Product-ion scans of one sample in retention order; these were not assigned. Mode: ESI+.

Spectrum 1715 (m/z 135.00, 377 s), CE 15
         m/z          int
-------------------------
      135.00         1.00
      135.00         0.16
       78.98         0.49

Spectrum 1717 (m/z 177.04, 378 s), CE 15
         m/z          int
-------------------------
      167.00         0.20
      159.03         1.00
      116.99         0.54
      108.03         0.45
      102.03         0.30
       89.00         0.25
       82.92         0.20
       72.77         0.43
       55.65         0.24
       54.02         0.23

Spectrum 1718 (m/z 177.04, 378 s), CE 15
         m/z          int
-------------------------
      159.03         0.35
      135.00         0.41
      131.02         0.23
      116.99         0.52
      103.01         0.25
       98.60         0.22
       78.98         0.41
       78.98         1.00
       76.40         0.20
       62.99         0.38

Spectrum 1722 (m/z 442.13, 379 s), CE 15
         m/z          int
-------------------------
      442.12         0.52
      410.25         0.53
      376.25         0.64
      364.80         1.00
      167.61         0.47
      159.03         0.89
      139.11         0.61
       77.92         0.42
       56.98         0.73
       51.03         0.43

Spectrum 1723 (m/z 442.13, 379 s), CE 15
         m/z          int
-------------------------
      368.72         0.37
      364.21         0.35
      345.56         0.30
      269.27         0.40
      260.97         0.58
      184.24         0.45
      159.03         1.00
      117.01         0.32
      116.99         0.30
       95.75         0.33

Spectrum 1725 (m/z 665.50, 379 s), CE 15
         m/z          int
-------------------------
      665.51         0.29
      665.50         1.00
      621.71         0.25
      550.27         0.23
      403.31         0.40
      371.49         0.24
      369.27         0.41
      351.26         0.26
      139.68         0.26
      115.08         0.29

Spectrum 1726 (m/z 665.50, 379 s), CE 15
         m/z          int
-------------------------
      665.50         1.00
      620.65         0.15
      392.28         0.15
      387.28         0.15
      369.27         0.33
      352.25         0.35
      351.26         0.15
      115.08         0.19
       97.62         0.17
       70.06         0.22

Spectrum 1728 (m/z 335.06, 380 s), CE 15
         m/z          int
-------------------------
      262.03         0.24
      261.03         0.55
      218.99         0.51
      200.98         0.27
      190.96         0.30
      162.97         0.24
      159.03         0.22
      156.95         0.24
      138.94         1.00
       81.06         0.19

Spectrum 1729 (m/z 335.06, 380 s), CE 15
         m/z          int
-------------------------
      261.03         0.40
      219.99         0.13
      218.99         0.25
      218.99         0.26
      190.96         0.19
      164.95         0.23
      162.97         0.28
      156.95         0.21
      138.94         1.00
      122.95         0.24

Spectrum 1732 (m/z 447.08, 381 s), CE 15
         m/z          int
-------------------------
      439.77         0.11
      393.27         0.22
      334.01         0.16
      286.24         0.13
      235.70         0.12
      235.04         1.00
      227.30         0.20
      221.00         0.17
      213.63         0.14
      118.82         0.10

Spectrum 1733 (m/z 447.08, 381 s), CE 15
         m/z          int
-------------------------
      443.66         0.05
      361.02         0.08
      240.80         0.07
      237.04         0.07
      236.04         0.05
      236.03         0.06
      235.04         1.00
      221.00         0.10
      207.81         0.06
       97.07         0.11

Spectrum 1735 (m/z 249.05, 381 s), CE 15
         m/z          int
-------------------------
      249.05         1.00
      242.76         0.36
      181.82         0.40
      167.31         0.40
      128.49         0.31
      120.84         0.32
      113.63         0.37
       88.69         0.34
       60.63         0.32
       54.25         0.40

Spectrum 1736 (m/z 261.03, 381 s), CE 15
         m/z          int
-------------------------
      243.91         0.47
      218.99         0.42
      209.01         0.77
      204.09         0.39
      172.08         0.37
      146.94         0.72
      138.94         0.37
      126.55         0.41
      122.95         0.91
       78.98         1.00

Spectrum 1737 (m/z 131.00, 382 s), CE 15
         m/z          int
-------------------------
      104.99         0.51
       98.00         0.49
       68.85         0.25
       56.07         1.00

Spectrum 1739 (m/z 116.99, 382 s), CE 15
         m/z          int
-------------------------
       72.52         1.00

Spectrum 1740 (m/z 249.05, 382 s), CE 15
         m/z          int
-------------------------
      249.05         1.00
      249.02         0.09
      234.49         0.10
      220.16         0.11
      205.02         0.18
      192.96         0.12
      149.00         0.08
      135.08         0.13
       57.06         0.24
       53.28         0.20

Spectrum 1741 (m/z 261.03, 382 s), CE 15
         m/z          int
-------------------------
      235.12         0.49
      200.98         1.00
      190.96         0.81
      146.94         0.51
      140.96         0.50
      138.94         0.94
      124.46         0.66
      122.94         0.56
      104.93         0.55
       82.06         0.41

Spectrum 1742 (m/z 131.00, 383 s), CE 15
         m/z          int
-------------------------
       51.49         1.00

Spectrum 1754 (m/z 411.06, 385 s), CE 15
         m/z          int
-------------------------
      411.06         1.00
      393.05         0.26
      369.16         0.18
      235.58         0.17
      226.03         0.53
      204.97         0.17
      167.48         0.17
      108.18         0.19
      104.08         0.22
       93.81         0.17

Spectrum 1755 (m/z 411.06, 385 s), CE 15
         m/z          int
-------------------------
      411.07         0.75
      411.06         1.00
      393.05         0.66
      386.13         0.32
      369.46         0.29
      297.55         0.27
      269.38         0.32
      217.94         0.26
      179.09         0.33
      140.15         0.43

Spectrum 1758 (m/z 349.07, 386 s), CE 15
         m/z          int
-------------------------
      276.39         0.37
      261.92         0.38
      261.03         0.51
      220.98         0.33
      218.99         0.67
      204.89         0.46
      203.27         0.33
      200.98         0.35
      190.96         0.45
      138.94         1.00

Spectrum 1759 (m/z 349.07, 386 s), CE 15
         m/z          int
-------------------------
      262.04         0.35
      261.04         1.00
      220.99         0.29
      218.99         0.39
      190.96         0.29
      162.97         0.91
      157.95         0.30
      138.94         0.98
      122.95         0.91
      106.95         0.31

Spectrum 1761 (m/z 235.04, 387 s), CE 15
         m/z          int
-------------------------
      235.04         1.00
      231.76         0.13
      224.97         0.18
      138.94         0.36
      126.42         0.14
      123.98         0.23
      119.12         0.13
      113.34         0.14
      101.56         0.14
       93.95         0.14

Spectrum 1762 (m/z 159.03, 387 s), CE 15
         m/z          int
-------------------------
      159.03         0.91
      141.02         0.50
      131.00         0.36
      130.02         0.34
      113.00         0.90
      103.01         0.35
       99.01         0.47
       71.04         0.38
       68.05         0.51
       62.99         1.00

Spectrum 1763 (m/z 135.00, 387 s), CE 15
         m/z          int
-------------------------
      134.77         0.62
      124.83         0.67
      119.79         1.00
      118.01         0.46
      110.25         0.67
      107.35         0.59
      104.20         0.38
       72.21         0.44

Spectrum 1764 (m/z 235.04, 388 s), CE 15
         m/z          int
-------------------------
      235.04         1.00
      217.03         0.22
      198.82         0.32
      156.95         0.51
      152.10         0.25
      148.96         0.20
      138.94         0.52
      138.94         0.96
      120.93         0.24
      108.97         0.18

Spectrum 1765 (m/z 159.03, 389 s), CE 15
         m/z          int
-------------------------
      159.10         0.17
      159.03         0.26
      159.03         0.25
      116.99         1.00
      103.01         0.15
      101.00         0.17
       89.00         0.19
       87.00         0.15
       86.98         0.42
       78.98         0.25

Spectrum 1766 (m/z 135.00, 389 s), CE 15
         m/z          int
-------------------------
       78.98         1.00

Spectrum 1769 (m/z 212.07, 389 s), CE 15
         m/z          int
-------------------------
      196.95         0.53
      184.25         0.51
      179.75         0.58
      175.71         0.59
      165.69         0.51
      146.26         0.51
      112.55         0.50
      103.69         1.00
       78.98         0.45
       52.18         0.51

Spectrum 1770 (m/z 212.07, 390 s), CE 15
         m/z          int
-------------------------
      199.62         0.67
      176.06         1.00
      158.83         0.81
      142.77         0.81
      142.04         0.89
      138.88         0.58
      122.95         0.72
      116.99         0.89
      116.97         0.81
       76.20         0.72

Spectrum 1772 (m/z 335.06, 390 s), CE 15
         m/z          int
-------------------------
      261.03         1.00
      218.99         0.54
      200.98         0.35
      190.96         0.45
      162.97         0.33
      159.03         0.25
      156.95         0.44
      138.94         0.98
      122.94         0.44
       79.05         0.27

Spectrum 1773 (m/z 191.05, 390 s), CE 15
         m/z          int
-------------------------
      167.81         1.00
      149.01         0.35
      133.02         0.72
      113.06         0.52
      103.01         0.65
       89.00         0.38
       88.02         0.33
       75.65         0.70
       74.47         0.31
       62.98         0.63

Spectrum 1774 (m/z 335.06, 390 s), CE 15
         m/z          int
-------------------------
      262.04         0.16
      261.03         0.44
      218.99         0.40
      200.98         0.17
      190.96         0.26
      162.97         0.28
      159.03         0.24
      156.95         0.29
      138.94         1.00
      122.95         0.33

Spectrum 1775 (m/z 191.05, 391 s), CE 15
         m/z          int
-------------------------
      138.09         0.55
      135.01         0.76
      134.02         0.39
      127.01         0.37
      103.29         0.89
       92.99         0.74
       78.98         0.47
       77.00         0.37
       73.01         1.00

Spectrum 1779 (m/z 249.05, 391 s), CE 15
         m/z          int
-------------------------
      249.05         1.00
      202.53         0.43
      179.35         0.41
      177.35         0.42
      156.18         0.38
      120.20         0.37
       99.63         0.48
       62.98         0.44
       57.79         0.41
       52.38         0.58

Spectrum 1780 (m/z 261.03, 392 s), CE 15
         m/z          int
-------------------------
      234.21         0.52
      234.11         0.63
      218.99         0.54
      217.69         0.94
      176.98         0.74
      158.06         0.52
      138.94         1.00
      122.94         0.67
      118.95         0.61
      115.29         0.60

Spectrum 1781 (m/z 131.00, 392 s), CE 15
         m/z          int
-------------------------
      115.01         0.44
      113.00         0.56
      112.63         0.44
      104.99         0.44
       62.99         0.69
       57.35         1.00

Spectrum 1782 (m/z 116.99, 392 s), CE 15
         m/z          int
-------------------------
       75.99         1.00

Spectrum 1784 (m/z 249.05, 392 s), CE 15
         m/z          int
-------------------------
      249.05         1.00
      249.04         0.40
      208.08         0.14
      196.07         0.17
      192.07         0.15
      182.11         0.18
      176.10         0.18
      148.10         0.18
       78.97         0.26
       58.96         0.21

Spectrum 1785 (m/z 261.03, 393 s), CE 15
         m/z          int
-------------------------
      221.00         1.00
      218.99         0.73
      190.96         0.68
      172.95         0.83
      150.09         0.50
      146.98         0.50
      146.94         0.91
      138.94         0.84
      135.01         0.43
      103.01         0.73

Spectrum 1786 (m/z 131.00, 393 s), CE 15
         m/z          int
-------------------------
      131.01         0.34
      104.99         0.74
      104.85         0.32
      104.73         0.54
      103.05         1.00
       78.98         0.34
       69.99         0.39
       62.98         0.36

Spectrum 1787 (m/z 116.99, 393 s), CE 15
         m/z          int
-------------------------
       89.00         0.85
       83.49         1.00
       56.09         0.58

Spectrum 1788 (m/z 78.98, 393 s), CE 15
         m/z          int
-------------------------
       51.38         1.00

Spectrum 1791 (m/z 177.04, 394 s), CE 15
         m/z          int
-------------------------
      159.03         0.64
      131.00         0.44
      116.99         0.85
      116.01         0.34
      107.56         0.39
      103.01         0.68
       87.02         0.33
       83.05         0.38
       78.98         1.00
       62.98         0.36

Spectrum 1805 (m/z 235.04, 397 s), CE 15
         m/z          int
-------------------------
      235.04         1.00
      148.21         0.23
      138.94         0.25
      134.59         0.25
      126.67         0.24
      126.07         0.28
       65.31         0.33
       61.99         0.23
       60.96         0.37
       56.30         0.22

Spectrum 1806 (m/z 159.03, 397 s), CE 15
         m/z          int
-------------------------
      145.03         0.32
      142.03         0.29
      139.94         0.27
      135.65         0.67
      128.24         1.00
      121.67         0.26
      103.01         0.39
       98.01         0.29
       87.02         0.41
       72.76         0.31

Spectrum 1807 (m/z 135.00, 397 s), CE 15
         m/z          int
-------------------------
      135.00         0.84
      134.93         0.48
      125.31         0.48
      120.48         1.00
      112.82         0.71
       89.00         0.48
       70.92         0.73
       62.99         0.81

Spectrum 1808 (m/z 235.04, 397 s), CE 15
         m/z          int
-------------------------
      235.04         1.00
      219.30         0.11
      194.96         0.11
      190.12         0.12
      175.60         0.08
      147.94         0.08
      138.94         0.54
      120.06         0.13
      107.76         0.08
       54.73         0.08

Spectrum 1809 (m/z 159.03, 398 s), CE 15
         m/z          int
-------------------------
      159.03         0.50
      159.03         0.26
      129.02         0.54
      116.99         0.49
      113.00         0.26
      111.02         0.29
      103.01         0.27
       87.02         1.00
       78.98         0.51
       78.87         0.28

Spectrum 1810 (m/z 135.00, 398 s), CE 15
         m/z          int
-------------------------
      135.00         1.00
      119.98         0.48
       78.98         0.38
       69.27         0.43

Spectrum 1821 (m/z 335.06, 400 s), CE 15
         m/z          int
-------------------------
      261.03         0.74
      218.99         0.92
      202.96         0.25
      190.96         0.24
      159.03         0.41
      156.95         0.37
      146.94         0.24
      140.95         0.26
      138.94         1.00
      122.94         0.53

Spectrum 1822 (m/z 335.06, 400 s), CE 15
         m/z          int
-------------------------
      261.03         0.74
      218.99         0.68
      202.96         0.23
      200.98         0.15
      190.96         0.22
      174.97         0.25
      174.96         0.19
      159.03         0.30
      138.94         1.00
      122.95         0.38

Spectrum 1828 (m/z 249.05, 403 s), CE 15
         m/z          int
-------------------------
      249.05         0.88
      233.31         0.54
      207.51         0.67
      206.08         0.52
      194.97         0.50
      192.52         0.56
      181.08         0.64
       77.30         0.91
       52.42         0.63
       52.40         1.00

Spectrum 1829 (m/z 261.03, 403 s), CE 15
         m/z          int
-------------------------
      248.73         1.00
      219.63         0.61
      209.97         0.75
      188.98         0.66
      185.04         0.44
      167.74         0.66
      162.97         0.58
      133.01         0.49
      116.23         0.47
       77.18         0.86

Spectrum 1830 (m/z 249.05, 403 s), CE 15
         m/z          int
-------------------------
      249.05         0.22
      224.14         1.00
      193.03         0.15
      189.05         0.15
      182.09         0.22
      151.07         0.36
      148.07         0.28
      113.00         0.24
       85.21         0.16
       79.98         0.29

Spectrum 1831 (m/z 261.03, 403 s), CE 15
         m/z          int
-------------------------
      246.05         0.48
      228.53         0.34
      221.00         0.56
      220.00         0.69
      208.05         0.52
      147.06         1.00
      146.06         0.62
      107.00         0.82
       98.95         0.49
       87.49         0.36

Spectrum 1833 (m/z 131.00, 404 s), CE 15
         m/z          int
-------------------------
      124.07         0.57
      100.16         0.74
       82.88         0.61
       77.81         0.54
       75.77         0.62
       72.06         1.00
       67.23         0.65
       60.42         0.77
       50.58         0.54
       50.14         0.55

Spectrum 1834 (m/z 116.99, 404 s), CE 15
         m/z          int
-------------------------
      113.18         0.24
      102.53         0.30
       97.54         0.39
       96.79         0.25
       59.15         1.00

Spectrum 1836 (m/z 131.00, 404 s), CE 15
         m/z          int
-------------------------
      124.79         0.83
      113.98         1.00

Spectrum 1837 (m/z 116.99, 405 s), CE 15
         m/z          int
-------------------------
      110.05         1.00

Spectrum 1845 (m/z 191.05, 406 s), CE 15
         m/z          int
-------------------------
      133.02         0.77
      130.53         0.74
      123.28         0.73
      116.99         0.89
      115.97         0.72
      107.18         0.83
      106.89         0.87
      106.75         0.79
      106.21         1.00
       51.24         0.87

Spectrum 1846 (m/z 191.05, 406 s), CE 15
         m/z          int
-------------------------
      174.05         0.69
      133.07         0.62
      133.02         0.81
      119.01         0.60
      119.01         0.63
      116.99         0.66
      116.99         0.93
      115.01         0.50
       85.00         1.00
       77.00         0.45

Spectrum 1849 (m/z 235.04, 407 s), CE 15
         m/z          int
-------------------------
      235.04         1.00
      216.17         0.22
      193.22         0.27
      167.36         0.34
      138.94         0.45
      109.09         0.19
       89.57         0.27
       83.12         0.21
       63.78         0.24
       59.06         0.19

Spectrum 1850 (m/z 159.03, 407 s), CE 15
         m/z          int
-------------------------
      141.02         1.00
      125.04         0.43
      115.01         0.65
      113.03         0.42
      108.96         0.40
      101.03         0.57
       89.00         0.49
       87.02         0.54
       78.98         0.82
       62.99         0.80

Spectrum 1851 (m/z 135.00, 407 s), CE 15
         m/z          int
-------------------------
      109.07         1.00
       82.07         0.62
       78.98         0.97

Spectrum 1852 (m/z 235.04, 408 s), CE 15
         m/z          int
-------------------------
      235.04         1.00
      209.97         0.23
      156.94         0.45
      150.09         0.21
      146.94         0.26
      140.95         0.30
      139.51         0.25
      138.94         0.80
      103.01         0.27
       98.08         0.18

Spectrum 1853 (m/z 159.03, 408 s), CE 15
         m/z          int
-------------------------
      159.03         0.36
      141.03         0.59
      131.00         0.42
      129.02         0.66
      116.99         0.36
      113.00         1.00
      111.26         0.21
       86.98         0.21
       64.98         0.29
       63.09         0.24

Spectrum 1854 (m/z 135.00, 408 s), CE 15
         m/z          int
-------------------------
       62.99         0.56
       61.56         1.00

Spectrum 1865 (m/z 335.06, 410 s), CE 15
         m/z          int
-------------------------
      263.03         0.16
      261.03         0.25
      218.99         0.21
      200.98         0.11
      194.96         0.19
      190.96         0.13
      162.97         0.11
      138.94         1.00
      136.96         0.13
      122.95         0.30

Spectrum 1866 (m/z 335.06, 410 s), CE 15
         m/z          int
-------------------------
      261.03         0.58
      218.99         0.58
      202.96         0.25
      190.96         0.40
      162.97         0.35
      156.95         0.40
      139.94         0.56
      138.94         1.00
      122.94         0.29
      103.01         0.29

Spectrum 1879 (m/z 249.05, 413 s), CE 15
         m/z          int
-------------------------
      213.37         0.49
      210.80         1.00
      194.42         0.60
      141.83         0.70
      117.64         0.93
      114.82         0.71
      105.24         0.52
       94.87         0.49
       67.09         0.61
       62.38         0.49

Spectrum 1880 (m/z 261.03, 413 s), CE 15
         m/z          int
-------------------------
      227.06         0.77
      203.06         0.52
      165.01         0.50
      160.10         0.85
      159.39         0.92
      156.95         0.54
      140.96         1.00
      137.97         0.56
       97.43         0.62
       78.98         0.75

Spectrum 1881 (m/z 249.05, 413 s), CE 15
         m/z          int
-------------------------
      249.05         0.77
      246.83         0.14
      206.51         0.34
      202.96         0.19
      194.94         0.42
      191.10         0.33
       77.12         0.31
       51.88         1.00

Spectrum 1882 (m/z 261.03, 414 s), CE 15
         m/z          int
-------------------------
      244.10         0.59
      222.15         0.31
      196.08         0.27
      188.06         0.33
      182.97         1.00
      177.30         0.29
      155.03         0.33
      139.96         0.54
       96.99         0.47
       79.05         0.45

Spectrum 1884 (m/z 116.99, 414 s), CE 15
         m/z          int
-------------------------
      107.10         0.79
      101.34         0.88
       93.20         0.43
       92.39         0.90
       92.36         0.44
       83.85         0.42
       82.31         1.00
       66.71         0.47
       57.65         0.53
       53.61         0.50

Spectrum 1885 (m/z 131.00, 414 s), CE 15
         m/z          int
-------------------------
      123.98         0.71
      119.35         1.00
       90.59         0.45
       87.30         0.94
       78.98         0.52

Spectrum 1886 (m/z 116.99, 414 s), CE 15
         m/z          int
-------------------------
       84.87         1.00
       56.28         0.71

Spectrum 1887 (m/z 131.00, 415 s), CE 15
         m/z          int
-------------------------
      127.41         0.97
       93.00         0.54
       91.02         1.00
       59.29         0.40

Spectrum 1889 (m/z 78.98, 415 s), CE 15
         m/z          int
-------------------------
       75.05         0.61
       72.96         1.00
       65.82         0.62
       63.51         0.94
       63.19         0.71
       60.83         0.71
       59.75         0.74
       57.62         0.52
       53.95         0.58
       53.50         0.82

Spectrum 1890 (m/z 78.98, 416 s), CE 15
         m/z          int
-------------------------
       65.68         1.00

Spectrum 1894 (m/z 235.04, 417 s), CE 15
         m/z          int
-------------------------
      235.10         0.58
      222.45         0.69
      220.03         1.00
      218.77         0.94
      164.90         0.71
      138.94         0.96
      122.80         0.59
      112.34         0.60
      103.47         0.69
       93.21         0.64

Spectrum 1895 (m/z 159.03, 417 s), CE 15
         m/z          int
-------------------------
      159.03         1.00
      129.03         0.34
      120.00         0.27
      113.00         0.36
      101.00         0.38
       97.00         0.20
       89.00         0.21
       85.00         0.18
       77.00         0.19
       61.01         0.33

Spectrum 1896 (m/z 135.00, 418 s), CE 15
         m/z          int
-------------------------
      127.97         1.00
      104.84         0.66
       68.37         0.66

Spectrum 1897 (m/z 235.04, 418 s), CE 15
         m/z          int
-------------------------
      235.03         0.52
      194.08         0.30
      176.10         0.64
      156.95         0.82
      156.95         0.43
      150.07         0.76
      140.93         0.34
      138.94         1.00
      137.07         0.31
      102.98         0.43

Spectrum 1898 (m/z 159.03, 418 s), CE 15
         m/z          int
-------------------------
      157.07         0.40
      129.02         0.26
      116.99         0.94
      115.01         1.00
      113.25         0.22
      113.00         0.79
      103.01         0.32
       79.98         0.29
       71.05         0.25
       69.07         0.45

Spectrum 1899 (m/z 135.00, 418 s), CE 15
         m/z          int
-------------------------
      105.99         0.74
       62.06         1.00

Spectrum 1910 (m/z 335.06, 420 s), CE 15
         m/z          int
-------------------------
      261.03         0.31
      218.99         0.34
      218.99         0.28
      200.98         0.21
      190.96         0.59
      180.98         0.21
      156.95         0.30
      141.02         0.25
      139.94         0.32
      138.94         1.00

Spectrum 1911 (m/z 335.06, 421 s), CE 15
         m/z          int
-------------------------
      218.99         0.56
      200.98         0.50
      164.95         0.58
      162.97         0.42
      156.95         0.80
      139.94         0.31
      138.94         0.97
      138.94         1.00
      122.95         0.71
       83.74         0.58

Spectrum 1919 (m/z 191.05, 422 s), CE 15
         m/z          int
-------------------------
      149.10         0.40
      147.96         1.00
      142.30         0.48
      120.08         1.00
      113.75         0.59
      103.01         0.44
       98.09         0.44
       72.93         0.47
       63.20         0.43
       60.27         0.65

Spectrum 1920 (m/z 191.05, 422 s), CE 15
         m/z          int
-------------------------
      135.08         0.53
      119.23         0.47
      116.99         0.83
      104.84         0.69
      104.02         0.54
      103.01         0.61
       79.98         0.64
       78.98         1.00
       77.00         0.88
       62.98         0.80

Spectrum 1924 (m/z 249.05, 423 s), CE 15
         m/z          int
-------------------------
      221.06         0.73
      197.40         0.66
      179.53         0.60
      168.97         0.70
      140.73         1.00
      111.27         0.75
       95.48         0.84
       81.91         0.75
       70.00         0.89
       57.08         0.59

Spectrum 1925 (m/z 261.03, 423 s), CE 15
         m/z          int
-------------------------
      240.78         0.43
      234.14         0.51
      218.99         0.40
      162.97         0.55
      156.95         0.38
      146.94         0.32
      138.94         1.00
      122.95         0.59
       62.97         0.45
       60.17         0.46

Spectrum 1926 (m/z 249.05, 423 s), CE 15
         m/z          int
-------------------------
      249.05         0.67
      235.15         0.55
      203.03         0.59
      160.03         0.29
      156.95         0.48
      106.02         1.00
       87.08         0.56
       72.85         0.55
       70.06         0.23
       60.92         0.35

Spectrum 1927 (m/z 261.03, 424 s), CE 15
         m/z          int
-------------------------
      190.96         1.00
      165.95         0.74
      148.10         0.98
      141.02         0.92
      140.95         0.60
      123.02         0.57
      122.95         0.81
      115.21         0.68
      113.10         0.64
       78.98         0.70

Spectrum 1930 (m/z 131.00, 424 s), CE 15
         m/z          int
-------------------------
      114.66         0.68
      111.02         0.85
      108.10         0.77
       99.19         0.55
       89.76         0.58
       80.64         0.56
       67.25         1.00
       62.65         0.56
       56.40         0.65
       53.88         0.69

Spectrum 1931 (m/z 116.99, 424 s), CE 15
         m/z          int
-------------------------
      104.73         0.69
      101.80         1.00
       97.35         0.61
       91.81         0.86
       55.01         0.68

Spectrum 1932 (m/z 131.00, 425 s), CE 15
         m/z          int
-------------------------
      131.00         0.45
      107.08         0.54
       78.98         1.00

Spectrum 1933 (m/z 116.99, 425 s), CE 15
         m/z          int
-------------------------
       86.09         0.95
       85.81         1.00
       77.77         1.00
       70.18         0.71
       61.79         0.80

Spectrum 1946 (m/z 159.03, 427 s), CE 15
         m/z          int
-------------------------
      159.03         0.31
      141.02         0.41
      119.00         0.28
      117.99         0.27
      116.99         1.00
      111.83         0.31
      100.43         0.29
       70.19         0.34
       65.27         0.40
       51.33         0.50

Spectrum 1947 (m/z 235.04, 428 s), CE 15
         m/z          int
-------------------------
      235.04         0.93
      194.96         0.49
      176.95         0.58
      170.74         0.54
      154.00         0.85
      138.94         1.00
      129.97         0.61
      120.93         0.53
      109.03         0.57
       72.05         0.53

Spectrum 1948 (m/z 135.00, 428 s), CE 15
         m/z          int
-------------------------
      104.99         1.00
       86.56         0.49

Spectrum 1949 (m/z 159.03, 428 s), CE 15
         m/z          int
-------------------------
      131.04         0.15
      131.01         0.22
      129.02         0.28
      114.00         0.37
      113.00         0.21
      111.01         0.26
      103.01         1.00
      101.00         0.49
       63.10         0.11
       62.99         0.20

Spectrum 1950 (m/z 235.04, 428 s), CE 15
         m/z          int
-------------------------
      235.04         0.91
      216.98         0.28
      190.97         0.23
      146.08         0.16
      142.11         0.27
      138.94         1.00
      138.77         0.13
      123.94         0.18
      122.93         0.13
      118.62         0.15

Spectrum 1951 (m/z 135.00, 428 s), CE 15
         m/z          int
-------------------------
      116.99         1.00
      104.99         0.81
       79.98         0.51
       78.98         0.63
       62.99         0.49
       50.34         0.40
       50.19         0.58

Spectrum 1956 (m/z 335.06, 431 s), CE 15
         m/z          int
-------------------------
      262.03         0.49
      162.97         0.63
      156.95         1.00
      139.94         0.80
      138.94         0.81
      138.94         0.58
       81.06         0.49
       75.36         0.45
       64.01         0.44
       60.59         0.47

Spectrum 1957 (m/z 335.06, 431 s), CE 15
         m/z          int
-------------------------
      262.04         0.30
      261.04         0.30
      261.03         0.31
      218.99         0.41
      200.98         0.43
      162.97         0.62
      156.95         0.34
      139.94         0.27
      138.94         1.00
      122.94         0.40

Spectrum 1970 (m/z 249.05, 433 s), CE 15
         m/z          int
-------------------------
      249.05         1.00
      233.78         0.94
      197.62         0.51
      189.67         0.54
      126.16         0.53
      119.84         0.57
      109.48         0.78
      103.14         0.51
       92.01         0.54
       73.18         0.84

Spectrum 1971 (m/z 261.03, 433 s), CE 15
         m/z          int
-------------------------
      241.06         0.20
      237.08         0.21
      227.06         0.24
      217.63         1.00
      200.98         0.20
      173.95         0.24
      166.19         0.40
      149.01         0.39
      138.94         0.58
       56.59         0.20

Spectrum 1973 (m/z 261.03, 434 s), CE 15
         m/z          int
-------------------------
      239.18         0.23
      231.09         0.52
      162.97         0.25
      146.95         0.48
      141.55         0.20
      138.94         0.42
      122.94         0.27
      111.08         0.35
       84.94         0.21
       82.05         1.00

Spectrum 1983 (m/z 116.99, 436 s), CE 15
         m/z          int
-------------------------
      112.78         0.63
      107.25         0.73
      103.01         0.81
       99.51         0.59
       90.17         0.90
       88.22         0.71
       73.79         0.75
       73.45         0.84
       72.06         1.00
       52.48         0.69

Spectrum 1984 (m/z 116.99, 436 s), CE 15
         m/z          int
-------------------------
       92.55         1.00
       67.79         0.41
       58.40         0.16
       54.44         0.17
       53.18         0.18
       52.30         0.41

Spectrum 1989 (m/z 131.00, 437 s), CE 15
         m/z          int
-------------------------
      128.66         0.18
      126.20         1.00
      122.54         0.29
      109.37         0.24
      105.31         0.24
      102.67         0.35
       98.43         0.22
       61.21         0.23
       61.13         0.36
       58.29         0.30

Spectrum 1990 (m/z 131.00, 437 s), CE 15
         m/z          int
-------------------------
      129.29         0.56
      128.89         1.00
      126.65         0.79
      119.86         0.35
      117.87         0.35
      115.01         0.42
       85.18         0.86

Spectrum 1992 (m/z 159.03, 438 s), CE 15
         m/z          int
-------------------------
      151.89         1.00
      126.13         0.37
      113.18         0.63
      108.11         0.70
      100.21         0.37
       88.07         0.37
       85.00         0.50
       82.27         0.41
       76.21         0.39
       67.33         0.46

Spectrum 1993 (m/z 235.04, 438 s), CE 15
         m/z          int
-------------------------
      235.04         1.00
      223.29         0.21
      180.06         0.20
      164.95         0.22
      164.55         0.19
      156.94         0.61
      152.10         0.19
      138.94         0.43
      134.38         0.37
      129.85         0.18

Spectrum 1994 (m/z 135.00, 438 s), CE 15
         m/z          int
-------------------------
      125.67         0.40
      125.40         0.40
       78.98         0.53
       52.90         1.00

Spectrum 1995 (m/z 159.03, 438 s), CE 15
         m/z          int
-------------------------
      131.01         0.61
      131.00         0.27
      130.03         0.30
      129.02         1.00
      116.99         0.51
      101.00         0.67
      100.02         0.30
       86.01         0.31
       85.00         0.35
       83.24         0.33

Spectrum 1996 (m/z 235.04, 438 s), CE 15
         m/z          int
-------------------------
      235.04         0.75
      235.03         1.00
      211.38         0.25
      191.96         0.32
      166.12         0.26
      164.95         0.32
      156.95         0.79
      153.26         0.22
      145.07         0.36
      138.94         0.44

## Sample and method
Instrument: Waters SYNAPT G2-S
